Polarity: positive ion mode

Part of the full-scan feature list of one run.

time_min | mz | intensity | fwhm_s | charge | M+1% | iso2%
4.09 | 542.016 | 5.5e4 | 3 | 3 | 142 | -
4.09 | 543.667 | 5.4e4 | 3 | 3 | 101 | -
4.09 | 805.988 | 4.7e4 | 2 | - | - | -
4.09 | 644.004 | 4.6e4 | 2 | - | - | -
4.09 | 644.594 | 4.5e4 | 2 | - | - | -
4.09 | 532.662 | 4.3e4 | 3 | 3 | 74 | -
4.09 | 536.329 | 3.9e4 | 3 | 3 | 130 | -
4.09 | 806.729 | 3.8e4 | 2 | - | - | -
4.09 | 539.338 | 3.7e4 | 3 | 3 | 76 | -
4.09 | 539.175 | 3.6e4 | 1 | 3 | 126 | -
4.09 | 806.981 | 3.1e4 | 2 | - | - | -
4.09 | 535.332 | 2.9e4 | 3 | - | - | -
4.09 | 644.795 | 2.9e4 | 2 | - | - | -
4.09 | 653.200 | 2.9e4 | 2 | - | - | -
4.09 | 636.792 | 2.8e4 | 2 | - | - | -
4.09 | 809.469 | 2.6e4 | 2 | - | - | -
4.09 | 526.325 | 2.6e4 | 2 | - | - | -
4.09 | 633.385 | 2.6e4 | 2 | - | - | -
4.09 | 660.784 | 2.5e4 | 2 | - | - | -
4.09 | 799.994 | 2.3e4 | 2 | - | - | -
4.09 | 560.840 | 1.6e4 | 1 | - | - | -
4.10 | 652.813 | 5.0e4 | 2 | - | - | -
4.10 | 653.400 | 4.8e4 | 2 | - | - | -
4.10 | 652.207 | 4.6e4 | 2 | - | - | -
4.10 | 657.407 | 4.1e4 | 2 | - | - | -
4.10 | 653.599 | 4.0e4 | 2 | - | - | -
4.10 | 544.661 | 3.6e4 | 2 | - | - | -
4.10 | 546.516 | 3.6e4 | 2 | 3 | 151 | -
4.10 | 547.019 | 3.5e4 | 2 | - | - | -
4.10 | 552.168 | 3.3e4 | 2 | - | - | -
4.10 | 636.992 | 3.0e4 | 2 | - | - | -
4.10 | 541.002 | 2.9e4 | 3 | - | - | -
4.10 | 645.797 | 2.8e4 | 2 | - | - | -
4.10 | 810.996 | 2.5e4 | 2 | 2 | 114 | -
4.10 | 820.482 | 2.5e4 | 2 | - | - | -
4.10 | 538.330 | 2.4e4 | 2 | - | - | -
4.10 | 831.489 | 2.2e4 | 2 | - | - | -
4.10 | 649.978 | 2.1e4 | 2 | - | - | -
4.10 | 658.580 | 2.0e4 | 2 | - | - | -
4.10 | 546.164 | 1.7e4 | 2 | - | - | -
4.10 | 661.616 | 4.9e4 | 2 | - | - | -
4.10 | 558.846 | 4.1e4 | 2 | 3 | 95 | -
4.10 | 662.204 | 3.9e4 | 3 | - | - | -
4.10 | 658.200 | 3.9e4 | 2 | - | - | -
4.10 | 667.007 | 3.8e4 | 2 | - | - | -
4.10 | 666.213 | 3.6e4 | 2 | - | - | -
4.10 | 645.597 | 3.5e4 | 1 | - | - | -
4.10 | 568.177 | 3.2e4 | 2 | - | - | -
4.10 | 828.743 | 3.1e4 | 2 | - | - | -
4.10 | 553.174 | 3.0e4 | 2 | - | - | -
4.10 | 560.674 | 3.0e4 | 3 | - | - | -
4.10 | 548.168 | 2.8e4 | 2 | 3 | 86 | -
4.10 | 548.337 | 2.7e4 | 2 | - | - | -
4.10 | 642.192 | 2.7e4 | 2 | - | - | -
4.10 | 650.996 | 2.7e4 | 2 | - | - | -
4.10 | 642.391 | 2.6e4 | 1 | - | - | -
4.10 | 553.851 | 2.6e4 | 2 | 2 | 108 | -
4.10 | 651.196 | 2.6e4 | 2 | - | - | -
4.10 | 831.234 | 2.0e4 | 1 | - | - | -
4.10 | 669.387 | 1.9e4 | 1 | - | - | -
4.11 | 670.422 | 5.5e4 | 3 | - | - | -
4.11 | 554.676 | 5.2e4 | 3 | 3 | 95 | -
4.11 | 669.815 | 4.3e4 | 2 | - | - | -
4.11 | 675.019 | 4.2e4 | 2 | - | - | -
4.11 | 555.673 | 4.2e4 | 3 | - | - | -
4.11 | 671.211 | 3.8e4 | 2 | - | - | -
4.11 | 662.406 | 3.5e4 | 2 | - | - | -
4.11 | 671.009 | 3.5e4 | 2 | - | - | -
4.11 | 667.588 | 3.1e4 | 2 | - | - | -
4.11 | 839.747 | 3.0e4 | 2 | - | - | -
4.11 | 663.207 | 2.9e4 | 2 | - | - | -
4.11 | 654.603 | 2.8e4 | 2 | - | - | -
4.11 | 667.387 | 2.6e4 | 2 | - | - | -
4.11 | 568.014 | 2.5e4 | 2 | - | - | -
4.11 | 667.789 | 2.1e4 | 1 | - | - | -
4.11 | 842.493 | 2.0e4 | 1 | - | - | -
4.12 | 562.014 | 5.3e4 | 3 | 3 | 92 | -
4.12 | 566.674 | 5.0e4 | 2 | - | - | -
4.12 | 569.177 | 4.2e4 | 2 | - | - | -
4.12 | 561.189 | 4.0e4 | 2 | - | - | -
4.12 | 683.822 | 3.7e4 | 2 | - | - | -
4.12 | 679.815 | 3.6e4 | 2 | - | - | -
4.12 | 679.419 | 3.4e4 | 8 | - | - | -
4.12 | 663.408 | 3.0e4 | 2 | - | - | -
4.12 | 570.175 | 2.9e4 | 2 | - | - | -
4.12 | 566.513 | 2.9e4 | 1 | - | - | -
4.12 | 560.172 | 2.7e4 | 2 | 3 | 72 | -
4.12 | 676.393 | 2.7e4 | 1 | - | - | -
4.12 | 559.340 | 2.1e4 | 2 | - | - | -
4.12 | 568.532 | 4.8e4 | 3 | - | - | -
4.12 | 574.182 | 4.7e4 | 2 | - | - | -
4.12 | 582.688 | 4.6e4 | 3 | 2 | 114 | -
4.12 | 575.863 | 4.5e4 | 2 | 2 | 83 | -
4.12 | 573.680 | 3.9e4 | 2 | 3 | 89 | -
4.12 | 678.620 | 3.8e4 | 3 | - | - | -
4.12 | 687.426 | 3.7e4 | 2 | - | - | -
4.12 | 563.013 | 3.7e4 | 2 | - | - | -
4.12 | 679.225 | 3.6e4 | 2 | - | - | -
4.12 | 692.628 | 3.1e4 | 2 | - | - | -
4.12 | 560.344 | 3.0e4 | 3 | - | - | -
4.12 | 575.677 | 2.7e4 | 2 | - | - | -
4.12 | 677.611 | 2.7e4 | 1 | - | - | -
4.12 | 569.853 | 2.6e4 | 2 | - | - | -
4.12 | 855.522 | 2.5e4 | 3 | - | - | -
4.12 | 685.198 | 2.1e4 | 1 | - | - | -
4.13 | 860.276 | 5.5e4 | 3 | 2 | 124 | -
4.13 | 573.520 | 5.1e4 | 3 | 2 | 69 | -
4.13 | 696.635 | 5.1e4 | 2 | - | - | -
4.13 | 569.352 | 4.8e4 | 3 | 3 | 163 | -
4.13 | 575.185 | 4.3e4 | 3 | - | - | -
4.13 | 581.182 | 4.2e4 | 2 | 2 | 58 | -
4.13 | 688.029 | 3.9e4 | 2 | - | - | -
4.13 | 696.836 | 3.3e4 | 2 | - | - | -
4.13 | 570.352 | 3.3e4 | 2 | 3 | 113 | -
4.13 | 582.524 | 3.2e4 | 2 | 3 | 78 | -
4.13 | 688.620 | 3.1e4 | 2 | - | - | -
4.13 | 597.364 | 2.9e4 | 1 | 3 | 101 | -
4.13 | 672.014 | 2.8e4 | 2 | - | - | -
4.13 | 672.216 | 2.5e4 | 2 | - | - | -
4.13 | 850.756 | 2.5e4 | 2 | - | - | -
4.13 | 588.857 | 2.3e4 | 2 | - | - | -
4.13 | 700.439 | 5.6e4 | 3 | - | - | -
4.13 | 579.365 | 5.5e4 | 3 | - | - | -
4.13 | 871.282 | 5.2e4 | 3 | 2 | 124 | -
4.13 | 709.249 | 5.1e4 | 2 | - | - | -
4.13 | 588.687 | 4.7e4 | 2 | - | - | -
4.13 | 584.529 | 4.2e4 | 2 | 2 | 105 | -
4.13 | 580.855 | 4.1e4 | 2 | - | - | -
4.13 | 697.427 | 3.7e4 | 2 | - | - | -
4.13 | 701.433 | 3.7e4 | 3 | - | - | -
4.13 | 710.241 | 3.6e4 | 2 | - | - | -
4.13 | 696.231 | 3.1e4 | 2 | - | - | -
4.13 | 577.858 | 3.1e4 | 2 | - | - | -
4.13 | 265.163 | 2.7e4 | 3 | - | - | -
4.13 | 861.767 | 2.3e4 | 2 | - | - | -
4.13 | 567.514 | 2.1e4 | 1 | - | - | -
4.14 | 881.046 | 5.7e4 | 2 | 1 | 57 | 64
4.14 | 584.024 | 5.7e4 | 3 | 3 | 105 | -
4.14 | 705.239 | 5.3e4 | 3 | - | - | -
4.14 | 705.441 | 5.1e4 | 2 | - | - | -
4.14 | 882.286 | 4.8e4 | 2 | 2 | 124 | -
4.14 | 590.545 | 4.3e4 | 2 | - | - | -
4.14 | 597.875 | 3.7e4 | 2 | 2 | 104 | -
4.14 | 705.642 | 3.3e4 | 1 | - | - | -
4.14 | 221.138 | 3.0e4 | 7 | - | - | -
4.14 | 591.864 | 2.4e4 | 2 | - | - | -
4.14 | 603.364 | 2.4e4 | 2 | 3 | 107 | -
4.14 | 601.382 | 5.7e4 | 3 | - | - | -
4.14 | 595.545 | 5.4e4 | 2 | - | - | -
4.14 | 718.052 | 5.4e4 | 3 | - | - | -
4.14 | 605.212 | 5.1e4 | 2 | - | - | -
4.14 | 892.052 | 5.1e4 | 2 | 1 | 66 | 70
4.14 | 599.701 | 5.0e4 | 3 | - | - | -
4.14 | 893.296 | 4.5e4 | 2 | 2 | 113 | -
4.14 | 714.244 | 4.4e4 | 2 | - | - | -
4.14 | 596.192 | 4.3e4 | 2 | - | - | -
4.14 | 597.195 | 4.2e4 | 2 | 3 | 64 | -
4.14 | 589.693 | 3.9e4 | 2 | 2 | 97 | -
4.14 | 723.053 | 3.7e4 | 2 | - | - | -
4.14 | 592.363 | 3.1e4 | 2 | 3 | 94 | -
4.14 | 603.052 | 3.0e4 | 1 | - | - | -
4.14 | 894.779 | 2.0e4 | 1 | - | - | -
4.14 | 503.306 | 2.0e4 | 2 | - | - | -
4.15 | 727.650 | 5.7e4 | 2 | 1 | 41 | -
4.15 | 903.060 | 5.6e4 | 3 | 2 | 165 | -
4.15 | 904.551 | 5.1e4 | 3 | 2 | 66 | -
4.15 | 726.857 | 4.6e4 | 2 | - | - | -
4.15 | 714.446 | 4.1e4 | 3 | - | - | -
4.15 | 714.044 | 4.0e4 | 2 | - | - | -
4.15 | 722.849 | 3.7e4 | 2 | - | - | -
4.15 | 612.201 | 3.6e4 | 3 | - | - | -
4.15 | 731.653 | 3.4e4 | 2 | - | - | -
4.15 | 600.050 | 3.1e4 | 2 | - | - | -
4.15 | 727.848 | 2.8e4 | 1 | - | - | -
4.15 | 597.033 | 2.8e4 | 2 | - | - | -
4.15 | 604.368 | 2.7e4 | 2 | 3 | 168 | -
4.15 | 265.166 | 2.7e4 | 5 | - | - | -
4.15 | 626.879 | 2.7e4 | 2 | - | - | -
4.15 | 619.543 | 2.7e4 | 1 | - | - | -
4.15 | 599.872 | 2.5e4 | 2 | - | - | -
4.15 | 606.700 | 2.5e4 | 1 | 3 | 105 | -
4.15 | 723.252 | 2.5e4 | 2 | - | - | -
4.15 | 133.085 | 1.9e4 | 5 | - | - | -
4.15 | 524.613 | 1.8e4 | 1 | - | - | -
4.15 | 606.040 | 5.6e4 | 2 | 3 | 88 | -
4.15 | 915.556 | 4.9e4 | 3 | 2 | 68 | -
4.15 | 610.703 | 4.7e4 | 2 | - | - | -
4.15 | 914.065 | 4.5e4 | 3 | 2 | 170 | -
4.15 | 719.239 | 3.5e4 | 2 | - | - | -
4.15 | 604.197 | 3.4e4 | 2 | 3 | 74 | -
4.15 | 618.205 | 3.4e4 | 2 | - | - | -
4.15 | 723.445 | 3.3e4 | 6 | - | - | -
4.15 | 745.459 | 2.9e4 | 2 | - | - | -
4.15 | 243.152 | 2.8e4 | 6 | - | - | -
4.15 | 530.760 | 2.5e4 | 2 | - | - | -
4.15 | 177.112 | 2.3e4 | 8 | - | - | -
4.16 | 620.880 | 5.4e4 | 2 | 3 | 71 | -
4.16 | 621.052 | 5.1e4 | 2 | - | - | -
4.16 | 735.662 | 4.7e4 | 2 | - | - | -
4.16 | 754.062 | 4.7e4 | 3 | - | - | -
4.16 | 926.563 | 4.4e4 | 3 | 2 | 67 | -
4.16 | 740.458 | 4.4e4 | 3 | - | - | -
4.16 | 744.466 | 4.3e4 | 2 | - | - | -
4.16 | 611.706 | 4.2e4 | 3 | 3 | 77 | -
4.16 | 613.377 | 4.1e4 | 4 | 3 | 151 | -
4.16 | 620.390 | 4.0e4 | 2 | - | - | -
4.16 | 612.547 | 4.0e4 | 2 | 3 | 175 | -
4.16 | 626.714 | 4.0e4 | 2 | 2 | 102 | -
4.16 | 926.314 | 3.3e4 | 2 | 2 | 127 | -
4.16 | 538.331 | 3.0e4 | 3 | - | - | -
4.16 | 740.662 | 3.0e4 | 2 | - | - | -
4.16 | 537.334 | 2.8e4 | 2 | - | - | -
4.16 | 758.471 | 2.3e4 | 3 | - | - | -
4.16 | 753.466 | 5.4e4 | 3 | 1 | 53 | -
4.16 | 628.218 | 5.3e4 | 3 | 1 | 55 | -
4.16 | 752.469 | 5.2e4 | 3 | - | - | -
4.16 | 745.258 | 4.7e4 | 3 | 1 | 45 | -
4.16 | 745.853 | 4.5e4 | 3 | - | - | -
4.16 | 620.706 | 4.4e4 | 3 | - | - | -
4.16 | 619.207 | 4.2e4 | 2 | 2 | 83 | -
4.16 | 937.570 | 4.2e4 | 3 | 2 | 68 | -
4.16 | 753.272 | 3.8e4 | 3 | - | - | -
4.16 | 543.484 | 3.8e4 | 3 | - | - | -
4.16 | 628.050 | 3.7e4 | 2 | 3 | 89 | -
4.16 | 754.657 | 3.6e4 | 2 | - | - | -
4.16 | 925.071 | 3.5e4 | 3 | 1 | 75 | 84
4.16 | 544.194 | 3.2e4 | 2 | - | - | -
4.16 | 537.191 | 3.2e4 | 2 | - | - | -
4.16 | 543.770 | 3.0e4 | 2 | - | - | -
4.16 | 541.046 | 2.8e4 | 2 | - | - | -
4.16 | 537.905 | 2.8e4 | 2 | - | - | -
4.16 | 626.212 | 2.8e4 | 1 | 3 | 88 | -
4.16 | 550.766 | 2.8e4 | 2 | - | - | -
4.16 | 542.919 | 2.7e4 | 2 | - | - | -
4.16 | 619.884 | 2.6e4 | 2 | - | - | -
4.16 | 749.465 | 2.6e4 | 2 | - | - | -
4.16 | 544.335 | 2.4e4 | 2 | - | - | -
4.16 | 538.052 | 2.4e4 | 1 | - | - | -
4.16 | 544.050 | 2.4e4 | 2 | - | - | -
4.16 | 614.377 | 2.3e4 | 2 | 3 | 161 | -
4.16 | 749.263 | 2.3e4 | 1 | - | - | -
4.16 | 537.048 | 2.2e4 | 2 | - | - | -
4.16 | 625.711 | 2.2e4 | 1 | - | - | -
4.16 | 542.774 | 2.2e4 | 1 | - | - | -
4.17 | 762.272 | 5.0e4 | 3 | 1 | 48 | -
4.17 | 635.723 | 4.8e4 | 3 | - | - | -
4.17 | 761.277 | 4.6e4 | 3 | - | - | -
4.17 | 948.572 | 4.1e4 | 2 | 2 | 64 | -
4.17 | 550.486 | 4.1e4 | 2 | - | - | -
4.17 | 762.870 | 3.9e4 | 3 | - | - | -
4.17 | 632.713 | 3.6e4 | 2 | - | - | -
4.17 | 549.630 | 3.5e4 | 2 | - | - | -
4.17 | 936.077 | 3.4e4 | 2 | 1 | 79 | 84
4.17 | 553.629 | 3.2e4 | 3 | - | - | -
4.17 | 633.719 | 3.2e4 | 2 | 3 | 80 | -
4.17 | 947.086 | 3.1e4 | 3 | 1 | 80 | 85
4.17 | 754.856 | 3.1e4 | 2 | - | - | -
4.17 | 549.071 | 2.9e4 | 2 | - | - | -
4.17 | 629.052 | 2.8e4 | 2 | - | - | -
4.17 | 640.217 | 2.7e4 | 2 | - | - | -
4.17 | 763.662 | 2.7e4 | 3 | - | - | -
4.17 | 549.210 | 2.5e4 | 2 | - | - | -
4.17 | 547.480 | 2.4e4 | 2 | - | - | -
4.17 | 544.482 | 2.4e4 | 2 | - | - | -
4.17 | 771.475 | 5.6e4 | 2 | - | - | -
4.17 | 958.341 | 5.5e4 | 3 | 2 | 70 | -
4.17 | 549.773 | 5.4e4 | 3 | - | - | -
4.17 | 958.594 | 5.4e4 | 2 | - | - | -
4.17 | 642.239 | 5.1e4 | 2 | - | - | -
4.17 | 549.915 | 4.9e4 | 3 | - | - | -
4.17 | 639.561 | 4.3e4 | 3 | - | - | -
4.17 | 562.637 | 4.3e4 | 3 | - | - | -
4.17 | 555.919 | 4.3e4 | 2 | - | - | -
4.17 | 642.075 | 4.2e4 | 2 | 3 | 61 | -
4.17 | 645.407 | 4.1e4 | 2 | - | - | -
4.17 | 771.075 | 3.9e4 | 3 | 1 | 53 | -
4.17 | 556.349 | 3.8e4 | 2 | - | - | -
4.17 | 635.557 | 3.8e4 | 3 | - | - | -
4.17 | 543.623 | 3.6e4 | 2 | - | - | -
4.17 | 770.080 | 3.4e4 | 2 | - | - | -
4.17 | 553.770 | 3.4e4 | 2 | - | - | -
4.17 | 556.631 | 3.4e4 | 3 | - | - | -
4.17 | 642.725 | 3.4e4 | 3 | 3 | 92 | -
4.17 | 555.639 | 3.0e4 | 1 | - | - | -
4.17 | 555.354 | 3.0e4 | 2 | - | - | -
4.17 | 641.223 | 2.9e4 | 2 | - | - | -
4.17 | 959.334 | 2.8e4 | 2 | 2 | 128 | -
4.17 | 642.893 | 2.7e4 | 2 | 3 | 97 | -
4.17 | 958.087 | 2.5e4 | 2 | 1 | 87 | 96
4.17 | 557.057 | 2.3e4 | 2 | - | - | -
4.17 | 555.782 | 2.3e4 | 2 | - | - | -
4.17 | 552.923 | 2.2e4 | 2 | - | - | -
4.17 | 553.487 | 2.2e4 | 2 | - | - | -
4.17 | 546.774 | 2.2e4 | 2 | - | - | -
4.17 | 656.232 | 1.8e4 | 1 | - | - | -
4.18 | 556.206 | 5.3e4 | 2 | - | - | -
4.18 | 770.682 | 5.2e4 | 2 | 1 | 74 | -
4.18 | 652.741 | 5.1e4 | 3 | - | - | -
4.18 | 969.600 | 5.1e4 | 3 | - | - | -
4.18 | 556.063 | 5.1e4 | 2 | - | - | -
4.18 | 780.278 | 4.9e4 | 3 | 1 | 40 | -
4.18 | 649.581 | 4.7e4 | 3 | 2 | 48 | -
4.18 | 969.353 | 4.5e4 | 3 | 2 | 88 | -
4.18 | 561.644 | 4.5e4 | 2 | - | - | -
4.18 | 561.789 | 4.5e4 | 2 | - | - | -
4.18 | 779.488 | 4.4e4 | 3 | - | - | -
4.18 | 656.741 | 4.2e4 | 2 | - | - | -
4.18 | 563.062 | 4.2e4 | 3 | - | - | -
4.18 | 653.578 | 4.1e4 | 3 | - | - | -
4.18 | 649.403 | 4.0e4 | 3 | 3 | 118 | -
4.18 | 779.884 | 3.8e4 | 3 | - | - | -
4.18 | 556.913 | 3.8e4 | 2 | - | - | -
4.18 | 562.922 | 3.5e4 | 2 | - | - | -
4.18 | 559.919 | 3.3e4 | 2 | - | - | -
4.18 | 959.584 | 3.3e4 | 3 | 2 | 73 | -
4.18 | 762.080 | 3.2e4 | 3 | - | - | -
4.18 | 657.735 | 3.1e4 | 2 | - | - | -
4.18 | 772.469 | 3.1e4 | 2 | - | - | -
4.18 | 555.499 | 3.1e4 | 3 | - | - | -
4.18 | 566.212 | 3.0e4 | 2 | - | - | -
4.18 | 569.069 | 2.9e4 | 2 | - | - | -
4.18 | 770.882 | 2.9e4 | 2 | - | - | -
4.18 | 648.724 | 2.8e4 | 1 | 2 | 98 | -
4.18 | 565.784 | 2.7e4 | 2 | - | - | -
4.18 | 969.101 | 2.6e4 | 2 | - | - | -
4.18 | 560.062 | 2.5e4 | 2 | - | - | -
4.18 | 559.773 | 2.4e4 | 2 | - | - | -
4.18 | 654.728 | 2.4e4 | 2 | - | - | -
4.18 | 553.075 | 2.2e4 | 2 | - | - | -
4.18 | 779.686 | 2.1e4 | 2 | - | - | -
4.18 | 557.624 | 2.1e4 | 2 | - | - | -
4.18 | 650.400 | 2.1e4 | 1 | - | - | -
4.18 | 563.625 | 1.8e4 | 2 | - | - | -
4.18 | 796.899 | 5.6e4 | 3 | - | - | -
4.18 | 788.092 | 5.5e4 | 3 | - | - | -
4.18 | 562.496 | 5.3e4 | 3 | - | - | -
4.18 | 568.932 | 5.2e4 | 3 | - | - | -
4.18 | 653.902 | 5.2e4 | 2 | 3 | 73 | -
4.18 | 661.238 | 5.1e4 | 3 | 3 | 64 | -
4.18 | 567.936 | 5.1e4 | 3 | - | - | -
4.18 | 780.080 | 5.0e4 | 3 | - | - | -
4.18 | 575.638 | 4.8e4 | 3 | - | - | -
4.18 | 556.772 | 4.8e4 | 2 | - | - | -
4.18 | 980.354 | 4.6e4 | 3 | 2 | 74 | -
4.18 | 575.784 | 4.6e4 | 3 | - | - | -
4.18 | 789.084 | 4.5e4 | 3 | 1 | 51 | -
4.18 | 659.412 | 4.4e4 | 2 | - | - | -
4.18 | 563.206 | 4.3e4 | 2 | - | - | -
4.18 | 574.225 | 4.2e4 | 2 | - | - | -
4.18 | 569.497 | 4.1e4 | 2 | - | - | -
4.18 | 569.351 | 4.1e4 | 3 | - | - | -
4.18 | 780.478 | 4.1e4 | 3 | - | - | -
4.18 | 788.293 | 3.9e4 | 3 | - | - | -
4.18 | 656.908 | 3.9e4 | 3 | - | - | -
4.18 | 661.407 | 3.8e4 | 3 | - | - | -
4.18 | 561.933 | 3.8e4 | 2 | - | - | -
4.18 | 562.208 | 3.7e4 | 3 | - | - | -
4.18 | 650.229 | 3.5e4 | 2 | - | - | -
4.18 | 555.927 | 3.4e4 | 3 | - | - | -
4.18 | 778.886 | 3.3e4 | 2 | - | - | -
4.18 | 562.783 | 3.3e4 | 2 | - | - | -
4.18 | 970.587 | 3.2e4 | 2 | 2 | 73 | -
4.18 | 789.286 | 3.0e4 | 2 | - | - | -
4.18 | 572.638 | 3.0e4 | 2 | - | - | -
4.18 | 572.499 | 2.8e4 | 2 | - | - | -
4.18 | 787.694 | 2.6e4 | 2 | - | - | -
4.18 | 781.070 | 2.5e4 | 2 | - | - | -
4.18 | 656.583 | 2.4e4 | 2 | - | - | -
4.18 | 565.501 | 2.2e4 | 2 | - | - | -
4.19 | 575.075 | 5.7e4 | 3 | - | - | -
4.19 | 660.086 | 5.2e4 | 3 | - | - | -
4.19 | 668.084 | 5.2e4 | 3 | - | - | -
4.19 | 805.703 | 5.0e4 | 3 | - | - | -
4.19 | 796.699 | 4.9e4 | 2 | - | - | -
4.19 | 674.920 | 4.5e4 | 3 | 3 | 139 | -
4.19 | 797.891 | 4.5e4 | 2 | 1 | 33 | -
4.19 | 980.607 | 4.5e4 | 3 | 1 | 74 | -
4.19 | 575.218 | 4.4e4 | 2 | - | - | -
4.19 | 568.083 | 4.4e4 | 2 | - | - | -
4.19 | 797.098 | 4.4e4 | 2 | 1 | 62 | -
4.19 | 788.884 | 4.4e4 | 3 | - | - | -
4.19 | 574.368 | 4.4e4 | 2 | - | - | -
4.19 | 805.498 | 4.4e4 | 2 | 1 | 79 | -
4.19 | 580.798 | 4.2e4 | 3 | - | - | -
4.19 | 666.752 | 4.1e4 | 2 | - | - | -
4.19 | 581.929 | 4.1e4 | 2 | - | - | -
4.19 | 797.692 | 4.0e4 | 3 | - | - | -
4.19 | 991.611 | 4.0e4 | 3 | - | - | -
4.19 | 581.790 | 3.8e4 | 2 | - | - | -
4.19 | 668.577 | 3.7e4 | 3 | 3 | 71 | -
4.19 | 568.229 | 3.7e4 | 3 | - | - | -
4.19 | 668.739 | 3.6e4 | 2 | - | - | -
4.19 | 581.087 | 3.6e4 | 3 | - | - | -
4.19 | 575.499 | 3.5e4 | 2 | - | - | -
4.19 | 667.417 | 3.5e4 | 2 | - | - | -
4.19 | 574.510 | 3.3e4 | 2 | - | - | -
4.19 | 571.933 | 3.3e4 | 2 | - | - | -
4.19 | 806.695 | 3.3e4 | 3 | - | - | -
4.19 | 664.092 | 3.1e4 | 2 | 2 | 53 | -
4.19 | 569.635 | 3.1e4 | 3 | - | - | -
